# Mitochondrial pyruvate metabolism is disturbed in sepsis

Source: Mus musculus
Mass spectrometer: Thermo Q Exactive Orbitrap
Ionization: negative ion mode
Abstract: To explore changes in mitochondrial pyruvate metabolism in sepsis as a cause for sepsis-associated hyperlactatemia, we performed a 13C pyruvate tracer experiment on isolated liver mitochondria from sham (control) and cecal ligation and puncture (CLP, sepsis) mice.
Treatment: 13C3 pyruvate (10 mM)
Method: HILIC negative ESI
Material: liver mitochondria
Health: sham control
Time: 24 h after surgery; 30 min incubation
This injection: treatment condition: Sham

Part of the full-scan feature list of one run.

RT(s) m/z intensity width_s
301 307.988 1.7e7 12
305 208.064 9.9e8 19
314 208.064 9.0e8 4
317 307.988 1.6e7 6
321 212.074 1.6e7 83
359 212.074 1.8e7 35
371 212.074 1.6e7 47
376 234.975 1.9e7 9
377 141.017 1.5e7 5
385 141.017 1.6e7 10
388 141.017 1.6e7 2
391 234.975 3.3e7 15
394 141.017 1.8e7 13
413 234.975 3.2e7 24
420 141.017 1.9e7 15
427 141.017 2.1e7 9
427 116.928 2.0e7 16
462 141.017 2.9e7 37
464 234.975 3.9e7 52
476 234.975 3.8e7 26
477 141.017 2.8e7 4
488 134.047 1.5e7 20
494 134.047 3.0e7 6
498 326.108 1.2e8 7
498 134.047 6.3e7 6
498 266.088 1.7e7 7
502 116.928 3.2e7 3
506 116.928 3.4e7 3
512 141.017 3.7e7 20
513 235.973 2.9e7 154
513 103.040 1.6e7 50
514 234.975 4.5e7 43
514 116.928 3.9e7 25
518 103.040 1.6e7 5
520 96.969 5.2e7 5
522 141.017 2.6e7 5
523 96.969 7.4e7 3
523 103.040 1.7e7 6
524 96.969 8.9e7 2
525 96.969 1.0e8 2
